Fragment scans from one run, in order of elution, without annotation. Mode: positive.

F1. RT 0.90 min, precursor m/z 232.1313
strong (>30%): 51.018 65.030 77.030
medium (5-30%): 75.014 78.036 80.039 91.043 115.041 117.043 130.049

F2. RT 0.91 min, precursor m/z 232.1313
strong (>30%): 51.017 77.030
medium (5-30%): 63.016 65.033 78.036 79.036 79.044 91.046 105.035 117.043

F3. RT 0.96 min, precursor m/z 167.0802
strong (>30%): 53.026 54.023 54.032 63.013 65.013 65.027 80.033 86.997 89.018
medium (5-30%): 138.018

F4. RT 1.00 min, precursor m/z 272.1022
strong (>30%): 65.033 70.058 77.030 128.047 130.047 196.057 211.075
medium (5-30%): 115.041 124.022 154.051

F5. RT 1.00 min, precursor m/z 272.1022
strong (>30%): 70.057 77.030 155.050
medium (5-30%): 65.031 81.050 128.048 129.043 141.054 207.067 210.076

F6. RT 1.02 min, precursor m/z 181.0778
strong (>30%): 51.014 75.011 77.026
medium (5-30%): 50.007 62.005 63.013 68.004 70.053 74.004 126.027

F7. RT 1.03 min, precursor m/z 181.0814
strong (>30%): 51.017 75.013 77.029
medium (5-30%): 50.011 68.043 70.057 74.005 76.019 78.031 100.017

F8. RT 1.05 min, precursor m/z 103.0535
strong (>30%): 50.009 51.016
medium (5-30%): 61.001 72.998 74.007
weak (<5%): 62.008 86.004

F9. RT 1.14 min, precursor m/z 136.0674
strong (>30%): 65.005 65.030 74.008 77.026
medium (5-30%): 50.009 51.015 53.003 55.926 64.020 77.004

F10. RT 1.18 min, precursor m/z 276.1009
strong (>30%): 65.032 77.031 127.040 128.048
medium (5-30%): 51.018 74.006 75.014 101.028 202.057 228.053

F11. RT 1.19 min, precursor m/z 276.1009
strong (>30%): 65.021 77.019 127.020 128.028 202.023
medium (5-30%): 51.009 75.002 102.017 126.015 154.025

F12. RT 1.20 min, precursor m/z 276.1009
strong (>30%): 65.020 77.017 127.021 128.027
medium (5-30%): 51.008 75.003 126.009 129.027 201.009 202.020

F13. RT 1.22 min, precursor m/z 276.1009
strong (>30%): 51.009 65.023 77.020 78.019 91.029 115.026 127.022 128.031 202.027
medium (5-30%): 228.024

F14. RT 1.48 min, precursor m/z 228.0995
strong (>30%): 51.009 65.021 77.018 80.029 89.014 115.025 152.023
medium (5-30%): 70.048 116.027 128.026

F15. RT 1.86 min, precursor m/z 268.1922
strong (>30%): 65.031 77.030 91.043 118.052 167.054 168.061
medium (5-30%): 66.040 107.048 117.045 128.046

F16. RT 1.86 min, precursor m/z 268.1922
strong (>30%): 77.030 80.040 91.044 117.044 118.052 167.054 168.060
medium (5-30%): 66.039 166.049 169.064

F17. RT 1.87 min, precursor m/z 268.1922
strong (>30%): 77.031 80.040 118.051 167.054 168.062
medium (5-30%): 65.032 66.039 91.044 128.049 166.050

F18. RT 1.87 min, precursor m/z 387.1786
strong (>30%): 77.030 79.046 105.058
medium (5-30%): 51.017 80.049 91.042 103.042 106.061
weak (<5%): 55.015 65.031

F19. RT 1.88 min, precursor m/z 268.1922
strong (>30%): 65.030 66.039 91.045 118.052 167.054 168.058
medium (5-30%): 77.029 80.039 117.041 166.044

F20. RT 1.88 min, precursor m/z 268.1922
strong (>30%): 77.030 91.044 118.052 167.056 168.062
medium (5-30%): 51.017 53.034 106.053 107.049 128.049

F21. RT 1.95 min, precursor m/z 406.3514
strong (>30%): 57.062 70.057
medium (5-30%): 55.049 56.044 58.058 68.038 69.064 71.062 83.061 86.082

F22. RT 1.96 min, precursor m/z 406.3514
strong (>30%): 57.063 70.057
medium (5-30%): 55.034 55.048 58.060 59.065 61.025 71.062 71.081 88.066

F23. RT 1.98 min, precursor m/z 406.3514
strong (>30%): 57.063 70.057
medium (5-30%): 55.048 56.044 58.058 60.036 74.049 86.085 88.064 102.081

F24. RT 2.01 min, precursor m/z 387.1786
strong (>30%): 77.053 79.068 105.088
medium (5-30%): 103.071 106.091
weak (<5%): 51.031 80.072 91.070 104.074 113.080

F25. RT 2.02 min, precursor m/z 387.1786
strong (>30%): 77.052 79.068 105.088
medium (5-30%): 51.031 69.044 78.055 91.069 103.074 106.091 119.072

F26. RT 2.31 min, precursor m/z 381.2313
strong (>30%): 65.011 92.011 164.999 191.999 193.005 203.993 205.002
medium (5-30%): 93.015 194.012 218.997

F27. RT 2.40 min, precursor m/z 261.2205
strong (>30%): 53.017 55.031 67.026 77.006 79.020 81.034 91.016 115.003
medium (5-30%): 103.007 104.018

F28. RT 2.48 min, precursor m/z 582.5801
strong (>30%): 57.080 70.076 71.098 88.090
medium (5-30%): 55.064 58.084 67.065 69.080 85.115 86.122

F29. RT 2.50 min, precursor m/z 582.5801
strong (>30%): 57.079 70.077 88.090
medium (5-30%): 55.062 58.086 69.081 71.096 83.098 85.115 102.106

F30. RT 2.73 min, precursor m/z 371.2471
strong (>30%): 339.183
medium (5-30%): 157.087 158.093 184.109 325.165 340.186
weak (<5%): 181.084 182.094 326.178 341.187

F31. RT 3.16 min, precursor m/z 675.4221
strong (>30%): 92.059 107.086 119.083 120.087 134.096 174.124
medium (5-30%): 135.074 163.107 235.131 650.859

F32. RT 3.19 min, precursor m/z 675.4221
strong (>30%): 71.084 73.026 79.053 85.027 90.059 105.068 132.078 171.111 174.120 198.116

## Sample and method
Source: Antarctic bacteria
MS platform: Agilent QTOF
Preparation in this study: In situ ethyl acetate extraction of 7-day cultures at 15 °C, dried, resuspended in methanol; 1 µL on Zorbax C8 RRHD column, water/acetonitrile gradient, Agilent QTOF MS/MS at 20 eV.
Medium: M2
Dataset: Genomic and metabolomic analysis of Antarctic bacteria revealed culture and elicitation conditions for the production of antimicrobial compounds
